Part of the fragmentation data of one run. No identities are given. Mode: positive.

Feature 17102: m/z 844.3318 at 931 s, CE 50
553.3019; 1000
438.3291; 853

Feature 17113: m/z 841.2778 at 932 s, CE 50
820.4838; 417
773.4214; 301
772.4282; 338
768.4459; 366
767.4424; 920
749.4435; 357
655.3611; 355
654.3593; 1000
553.3090; 547
467.1890; 396

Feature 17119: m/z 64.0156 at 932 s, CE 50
46.1969; 851
41.7140; 1000

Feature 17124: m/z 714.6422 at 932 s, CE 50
656.8073; 555
291.0883; 532
255.9649; 543
129.1021; 599
117.0422; 537
86.0965; 968
84.0808; 1000
84.0444; 575

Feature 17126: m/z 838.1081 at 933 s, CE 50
290.1898; 352
129.1035; 416
110.0712; 1000
98.6407; 381

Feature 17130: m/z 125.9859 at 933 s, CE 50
122.3368; 505
108.0446; 1000
103.7299; 495
101.6752; 479
84.9595; 614
46.7436; 467
40.1468; 477

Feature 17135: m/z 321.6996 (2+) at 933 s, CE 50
471.3316; 304
226.1546; 377
155.0460; 324
147.1130; 273
129.1026; 711
127.0503; 831
84.0808; 874
82.0286; 269
70.0651; 1000
70.0286; 397

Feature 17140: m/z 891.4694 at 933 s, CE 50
888.4573; 482
866.5053; 630
768.4449; 537
767.4423; 950
749.4354; 498
655.3573; 590
654.3572; 1000
554.2913; 413
553.3091; 671
538.2261; 483

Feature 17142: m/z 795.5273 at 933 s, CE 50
719.4399; 425
683.1866; 430
562.3070; 371
311.7132; 504
110.0717; 1000
84.0810; 578

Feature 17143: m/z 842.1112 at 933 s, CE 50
839.1118; 335
820.4754; 407
772.9238; 366
768.4470; 436
767.4448; 1000
749.4315; 480
655.3600; 362
654.3549; 418
553.3112; 379
476.2639; 340

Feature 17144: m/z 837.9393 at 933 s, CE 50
303.7475; 236
147.2722; 261
141.2071; 217
110.0714; 1000
92.3748; 243

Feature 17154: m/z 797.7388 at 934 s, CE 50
767.4442; 1000
655.3649; 444
654.3580; 894
637.3392; 500
612.3890; 450
524.2460; 471
514.2892; 411
466.2820; 459
454.2156; 337

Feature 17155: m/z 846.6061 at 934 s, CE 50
844.4366; 1000

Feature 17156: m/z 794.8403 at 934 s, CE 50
2627.7312; 1000
844.9244; 928

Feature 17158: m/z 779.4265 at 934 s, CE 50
764.8732; 842
733.2717; 966
719.3934; 886
698.5902; 844
622.7690; 940
577.6630; 835
559.7037; 838
489.6353; 860
486.4469; 1000
449.8699; 913

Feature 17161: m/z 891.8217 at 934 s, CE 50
663.3380; 1000
436.3220; 901

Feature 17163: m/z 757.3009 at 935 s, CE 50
755.2117; 419
654.3583; 1000
607.3456; 421
553.3136; 505
546.2713; 356
499.2833; 300
467.1881; 452

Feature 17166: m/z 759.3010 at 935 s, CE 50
755.8846; 1000
728.9162; 699
654.3643; 633
553.3124; 711
524.2492; 762
451.8205; 608

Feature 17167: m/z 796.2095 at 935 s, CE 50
5995.8213; 1000
1734.7880; 828

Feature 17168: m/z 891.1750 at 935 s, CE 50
866.5063; 433
820.4835; 362
768.4440; 433
767.4405; 915
749.4387; 365
655.3654; 377
654.3607; 1000
637.3317; 357
553.3087; 367
467.1891; 374

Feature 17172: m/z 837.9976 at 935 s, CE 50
355.4450; 402
228.4203; 558
183.2922; 342
129.1026; 409
110.0714; 1000

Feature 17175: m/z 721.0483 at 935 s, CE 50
1429.4485; 837
1107.5233; 797
998.7257; 1000
742.3974; 833

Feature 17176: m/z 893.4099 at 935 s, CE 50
866.4884; 708
768.4470; 876
767.4381; 696
654.3531; 1000
538.0382; 587
527.8004; 673
425.2110; 588

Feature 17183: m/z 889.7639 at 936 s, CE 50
867.4775; 600
767.4493; 788
654.3566; 1000

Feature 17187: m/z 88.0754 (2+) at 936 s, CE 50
156.7281; 122
127.1448; 102
88.0756; 1000
79.4782; 101
70.0652; 469
52.1821; 105
43.0179; 341

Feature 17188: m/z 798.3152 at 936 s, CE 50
774.4541; 996
520.8980; 1000

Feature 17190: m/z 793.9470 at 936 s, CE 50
526.8582; 648
322.9797; 486
282.7245; 492
217.1606; 507
110.0712; 1000

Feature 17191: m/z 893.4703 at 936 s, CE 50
866.5047; 702
813.4353; 617
768.4493; 555
767.4416; 1000
726.3745; 531
654.3507; 892
596.6754; 439
553.3073; 506
497.2190; 510

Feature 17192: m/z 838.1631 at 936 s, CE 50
543.8544; 455
310.3747; 496
307.2879; 460
129.1021; 717
127.0242; 449
110.0718; 1000

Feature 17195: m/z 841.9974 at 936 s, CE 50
820.4816; 387
768.4532; 442
767.4446; 804
749.4349; 420
655.3709; 437
654.3578; 1000
637.3307; 385
553.3102; 464
524.2468; 490
497.2171; 400

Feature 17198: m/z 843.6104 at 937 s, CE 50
767.4496; 781
654.3607; 1000
637.3237; 380
526.9077; 344
467.1832; 347
441.1889; 375

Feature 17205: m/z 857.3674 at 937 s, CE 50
789.9975; 1000

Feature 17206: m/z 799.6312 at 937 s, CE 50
767.4391; 1000
553.3022; 708

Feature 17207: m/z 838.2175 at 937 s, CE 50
549.8260; 234
129.1021; 483
120.0815; 338
110.0713; 1000

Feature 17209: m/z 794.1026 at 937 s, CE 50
635.3019; 491
527.4102; 648
282.0585; 509
120.0809; 618
110.0712; 1000
96.0677; 453

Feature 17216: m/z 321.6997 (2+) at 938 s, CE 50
471.3301; 302
246.1812; 196
226.1543; 220
155.0450; 244
129.1023; 973
127.0501; 924
84.0807; 1000
72.0808; 199
70.0650; 923
70.0288; 262

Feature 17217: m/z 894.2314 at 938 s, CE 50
767.4435; 722
738.7377; 495
655.3712; 438
654.3560; 1000

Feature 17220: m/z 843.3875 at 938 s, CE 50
767.4484; 1000
654.3596; 918
524.2530; 445
441.1880; 365

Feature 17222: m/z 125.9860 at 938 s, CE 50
122.2163; 502
110.4008; 601
108.0446; 1000
94.2312; 648
84.9596; 674
82.3682; 524
65.8384; 565
45.1510; 516

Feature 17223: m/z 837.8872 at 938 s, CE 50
662.5400; 418
350.0428; 409
288.7172; 374
129.1029; 763
120.0806; 451
110.0715; 1000

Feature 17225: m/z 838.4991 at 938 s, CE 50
541.1678; 184
129.1027; 483
120.0810; 442
110.0711; 1000

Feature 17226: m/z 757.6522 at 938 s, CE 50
749.4338; 646
698.3710; 431
654.3622; 1000
636.8638; 344
553.3028; 427
467.1906; 476
405.2278; 353

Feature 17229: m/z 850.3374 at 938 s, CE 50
3430.1118; 841
2291.5376; 1000
2207.8242; 908
1012.1371; 806
990.9182; 750

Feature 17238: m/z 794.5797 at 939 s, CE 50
527.3130; 502
135.1945; 540
110.0712; 1000

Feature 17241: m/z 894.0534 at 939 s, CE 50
866.5065; 1000
772.4309; 804
767.4405; 936
654.3608; 889

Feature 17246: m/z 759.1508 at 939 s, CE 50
660.8388; 664
553.3088; 1000
467.1864; 715

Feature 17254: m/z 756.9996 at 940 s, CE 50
697.3383; 403
660.6223; 501
654.3575; 1000
627.3416; 417
467.1869; 542

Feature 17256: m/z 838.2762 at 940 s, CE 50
129.1025; 333
120.1688; 346
120.0815; 704
114.4485; 306
110.0715; 1000
94.1630; 283

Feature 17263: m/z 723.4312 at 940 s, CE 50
709.5130; 851
701.9622; 842
695.7148; 1000
684.7504; 888
592.4308; 789
587.7374; 771
453.4880; 922
444.7651; 776
441.3755; 816
437.4712; 912

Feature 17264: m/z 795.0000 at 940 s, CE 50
378.5965; 606
359.8663; 682
308.0700; 583
110.0711; 1000
92.7266; 538
85.5474; 497

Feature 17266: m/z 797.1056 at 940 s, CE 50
772.9298; 345
772.4299; 424
768.4496; 359
767.4399; 1000
749.4386; 380
693.3885; 330
654.3568; 963
553.3138; 418
524.2477; 315
467.1910; 447

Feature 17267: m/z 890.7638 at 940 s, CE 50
866.5093; 383
820.4821; 320
768.4451; 367
767.4376; 1000
749.4422; 393
655.3596; 381
654.3571; 932
637.3326; 343
553.3111; 444
467.1892; 384

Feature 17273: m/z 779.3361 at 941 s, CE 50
568.8387; 1000

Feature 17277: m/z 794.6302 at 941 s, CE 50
5746.4097; 963
3856.1624; 1000
850.9132; 748

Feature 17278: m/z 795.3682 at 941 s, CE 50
569.8046; 284
447.9036; 301
244.8631; 280
219.9490; 274
175.8082; 302
110.0712; 1000
84.0807; 468

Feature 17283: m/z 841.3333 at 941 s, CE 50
820.4818; 279
772.9293; 287
772.4286; 352
768.4432; 375
767.4413; 880
655.3630; 305
654.3558; 1000
637.3268; 252
553.3099; 342
467.1889; 368

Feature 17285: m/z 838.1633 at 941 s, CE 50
831.5558; 917
790.2177; 1000

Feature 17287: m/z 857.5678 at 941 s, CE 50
1666.2800; 887
913.5007; 1000

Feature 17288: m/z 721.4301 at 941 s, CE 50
508.7888; 948
464.9781; 1000
438.4139; 887
423.4099; 938

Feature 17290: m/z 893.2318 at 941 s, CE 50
891.4077; 815
890.5274; 658
867.5200; 665
767.4435; 881
750.4355; 703
654.3549; 1000
589.8284; 594
554.2776; 697
553.3052; 605
542.2958; 741

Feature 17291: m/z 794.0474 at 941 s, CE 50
687.0013; 371
573.8127; 359
416.2950; 355
129.1033; 388
110.0713; 1000
96.9610; 368
84.0807; 656

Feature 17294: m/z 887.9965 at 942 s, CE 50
866.4348; 223
129.1026; 421
120.0804; 392
110.0710; 1000

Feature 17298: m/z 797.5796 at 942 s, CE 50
794.9003; 421
768.4386; 399
767.4434; 745
693.8840; 319
655.3611; 340
654.3561; 1000
637.3407; 294
553.3071; 520
538.2269; 343
467.1896; 465

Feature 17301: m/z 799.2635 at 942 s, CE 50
794.7842; 597
767.4464; 1000
466.2711; 452

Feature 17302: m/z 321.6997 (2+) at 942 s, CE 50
592.7408; 224
471.3297; 408
262.5040; 227
243.6543; 217
155.0461; 219
129.1023; 997
127.0499; 1000
84.0810; 887
70.0651; 913
70.0286; 400

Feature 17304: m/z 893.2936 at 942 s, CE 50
887.1290; 643
767.4403; 1000
655.3699; 480
654.3569; 646
612.3784; 417
582.3060; 509
464.8457; 456
407.2406; 409

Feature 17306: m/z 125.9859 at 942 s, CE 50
108.0443; 1000
84.9596; 605
65.7415; 373
48.8092; 428

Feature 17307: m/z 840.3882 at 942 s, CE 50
767.4453; 871
693.3906; 1000

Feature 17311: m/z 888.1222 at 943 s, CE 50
686.1343; 291
626.0293; 343
583.3832; 263
575.5953; 278
264.7784; 291
214.0036; 280
136.0773; 335
129.1025; 529
120.0808; 701
110.0714; 1000

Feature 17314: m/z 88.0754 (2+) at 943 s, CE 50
88.0756; 1000
76.0747; 107
70.0650; 615
67.4799; 123
56.1128; 112
49.7521; 114
43.0542; 162
43.0179; 279

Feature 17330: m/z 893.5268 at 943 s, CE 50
772.4289; 618
768.4398; 570
767.4426; 1000
654.3616; 874
606.9447; 437
553.3141; 710
471.2464; 469
412.2260; 473

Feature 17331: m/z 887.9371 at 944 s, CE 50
443.6531; 179
173.0056; 173
136.0761; 227
129.1029; 341
110.0710; 1000

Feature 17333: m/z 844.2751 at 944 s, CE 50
767.4442; 859
654.3589; 1000
417.7982; 623

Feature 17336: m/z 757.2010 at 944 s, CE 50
749.4529; 329
672.8038; 259
654.3610; 1000
629.3278; 230
593.3309; 317
553.3137; 469
524.8082; 245
494.2754; 402
484.2730; 320

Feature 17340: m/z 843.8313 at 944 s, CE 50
837.3748; 438
775.4145; 334
772.9250; 422
772.4204; 402
767.4491; 1000
654.3662; 606
553.3143; 470
524.2576; 359
400.1659; 360

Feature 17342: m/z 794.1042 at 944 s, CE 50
184.1920; 840
91.0508; 859
90.0847; 839
86.0961; 1000
84.0811; 958

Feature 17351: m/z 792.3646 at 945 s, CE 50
674.5056; 790
331.9981; 792
139.0466; 771
122.9527; 907
110.0715; 1000
102.8805; 777

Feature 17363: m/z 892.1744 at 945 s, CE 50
827.4368; 887
786.6479; 900
767.4266; 907
654.3577; 1000
633.6323; 751
436.1750; 764

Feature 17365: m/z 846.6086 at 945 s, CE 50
551.8098; 1000

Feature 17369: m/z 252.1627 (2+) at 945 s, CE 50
375.2251; 90
183.1497; 82
169.0969; 192
133.6151; 84
117.1025; 357
100.0760; 259
84.0807; 1000
84.0442; 77
58.0654; 93
55.1624; 74

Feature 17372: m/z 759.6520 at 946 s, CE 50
533.8268; 1000

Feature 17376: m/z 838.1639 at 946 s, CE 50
454.7484; 518
454.1013; 392
120.0807; 672
110.0712; 1000

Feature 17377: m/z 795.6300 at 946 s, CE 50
785.2960; 795
759.8292; 975
640.3156; 883
634.9866; 773
588.5375; 786
549.8440; 795
532.3764; 800
426.6770; 1000
408.8720; 777
400.4955; 772

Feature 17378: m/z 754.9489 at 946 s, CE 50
394.9067; 727
228.4229; 1000
146.4308; 652
115.2831; 596

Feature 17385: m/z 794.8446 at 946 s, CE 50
234.9998; 377
232.9915; 393
215.8416; 341
182.9302; 342
148.8619; 335
110.0714; 1000
109.8420; 333
84.0809; 630

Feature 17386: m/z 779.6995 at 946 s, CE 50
772.6745; 936
738.1769; 886
649.6000; 1000
582.8532; 958
456.9015; 870
453.5545; 875
435.9368; 801
427.7346; 898
417.8699; 833
407.1888; 818

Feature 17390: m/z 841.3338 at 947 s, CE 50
820.4843; 339
772.4262; 462
768.4476; 419
767.4352; 938
749.4412; 386
655.3625; 363
654.3557; 1000
637.3335; 463
553.3099; 532
467.1887; 429

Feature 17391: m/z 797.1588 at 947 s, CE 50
772.9236; 308
768.4479; 357
767.4462; 776
728.4138; 348
655.3616; 459
654.3572; 1000
553.3088; 520
538.2225; 352
467.1888; 408
400.1644; 340

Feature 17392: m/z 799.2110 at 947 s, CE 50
767.4460; 1000
749.4594; 489
654.3580; 582
652.5181; 389
578.3506; 508
560.2178; 433
467.1872; 340

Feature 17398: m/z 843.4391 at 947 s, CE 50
768.4457; 456
729.3900; 450
655.3464; 488
654.3565; 1000
554.2891; 387
467.1895; 524

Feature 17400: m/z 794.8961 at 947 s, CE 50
514.9310; 463
300.4189; 445
269.5952; 442
220.4300; 515
147.9510; 366
110.0713; 1000
83.7665; 441

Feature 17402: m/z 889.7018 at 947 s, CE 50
767.4523; 774
656.7064; 562
654.3610; 1000
583.2453; 519
525.7198; 559

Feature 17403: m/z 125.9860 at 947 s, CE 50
119.0935; 418
108.0444; 1000
89.0589; 389
84.9594; 818

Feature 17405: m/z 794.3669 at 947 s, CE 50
623.2491; 396
470.2929; 360
376.9430; 379
194.0107; 403
110.0714; 1000
84.0807; 625

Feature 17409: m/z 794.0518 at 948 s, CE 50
310.2354; 358
277.4023; 301
110.0717; 1000

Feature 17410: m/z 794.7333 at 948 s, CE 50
642.9961; 529
396.0895; 395
260.8884; 384
172.0755; 381
120.0808; 394
110.0712; 1000
84.0811; 448

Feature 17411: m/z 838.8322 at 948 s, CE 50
356.7901; 126
129.1025; 215
120.0809; 443
110.0709; 1000

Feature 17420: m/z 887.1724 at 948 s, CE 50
228.4295; 178
129.4078; 146
129.1025; 386
120.0812; 295
110.0712; 1000
105.6915; 158
94.2710; 154

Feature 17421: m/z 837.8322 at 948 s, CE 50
607.6762; 320
492.4603; 329
229.1892; 374
129.1021; 493
120.0808; 455
110.0710; 1000
93.0448; 324

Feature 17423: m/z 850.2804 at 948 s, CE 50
767.4401; 945
654.3560; 1000

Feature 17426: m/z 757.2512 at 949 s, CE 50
749.4388; 646
693.3784; 385
654.3616; 1000
637.3419; 372
593.3661; 326
553.3054; 382
538.2238; 375
524.2507; 530
467.1963; 560

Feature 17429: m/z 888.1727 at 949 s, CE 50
697.3808; 1000

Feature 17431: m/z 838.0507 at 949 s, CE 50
569.4168; 265
545.6694; 279
501.2962; 243
185.0407; 275
120.0818; 281
118.0075; 224
110.0714; 1000

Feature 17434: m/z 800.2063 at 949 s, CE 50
2325.3083; 833
1481.7271; 851
1217.3975; 1000

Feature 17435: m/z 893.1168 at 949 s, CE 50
880.8883; 445
866.5146; 467
796.3825; 406
790.4175; 501
768.4518; 800
767.4489; 967
654.3571; 1000
610.3311; 423
594.8417; 450
553.3062; 667

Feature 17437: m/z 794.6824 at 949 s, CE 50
606.4016; 421
320.9423; 344
129.1028; 345
120.0807; 535
110.0716; 1000
86.0960; 384
84.0805; 560

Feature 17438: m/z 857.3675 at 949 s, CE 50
2079.2173; 500
1141.8845; 1000
1058.7142; 461
913.4937; 638

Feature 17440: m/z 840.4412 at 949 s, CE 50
820.4946; 507
767.4458; 1000
753.4166; 455
654.3586; 788
621.3550; 558
538.2276; 614
524.2410; 493
467.1948; 467
466.2746; 538
445.2106; 486

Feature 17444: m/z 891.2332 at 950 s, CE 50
866.5041; 394
820.4857; 345
772.4244; 325
768.4441; 552
767.4422; 1000
749.4453; 388
654.3584; 950
637.3325; 312
553.3091; 567
467.1892; 325

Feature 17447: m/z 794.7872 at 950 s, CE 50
439.7187; 420
396.4128; 357
335.7398; 374
120.0809; 476
110.0715; 1000
86.0962; 418
84.0807; 747

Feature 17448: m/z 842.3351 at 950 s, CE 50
839.5782; 1000
767.4369; 667
654.3606; 822
594.1116; 683

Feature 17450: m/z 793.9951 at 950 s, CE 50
477.6980; 468
120.0807; 583
110.0714; 1000
88.9089; 364
86.0963; 402
84.0807; 469

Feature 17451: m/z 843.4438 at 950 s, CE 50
820.4905; 548
812.4285; 491
773.6915; 416
767.4406; 1000
693.3754; 378
654.3577; 614

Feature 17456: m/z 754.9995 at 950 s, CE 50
479.5826; 888
352.4666; 849
108.2106; 1000
86.5276; 944

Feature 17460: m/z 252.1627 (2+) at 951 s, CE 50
375.2246; 118
252.1615; 69
228.1714; 103
169.0979; 150
129.1027; 114
117.1023; 329
100.0755; 277
84.0807; 1000
84.0446; 102
58.0653; 113

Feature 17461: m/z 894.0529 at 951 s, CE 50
767.4460; 1000
457.2526; 549
427.2061; 607

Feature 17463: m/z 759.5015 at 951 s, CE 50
467.1956; 1000

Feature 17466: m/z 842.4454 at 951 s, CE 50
654.3594; 1000

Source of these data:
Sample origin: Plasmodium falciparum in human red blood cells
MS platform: Thermo Orbitrap Exploris 240
Time: 8 h
Strain: PfD7-GFP
Health: infected
Treatment: vehicle (DMSO)
Material: red blood cells
Run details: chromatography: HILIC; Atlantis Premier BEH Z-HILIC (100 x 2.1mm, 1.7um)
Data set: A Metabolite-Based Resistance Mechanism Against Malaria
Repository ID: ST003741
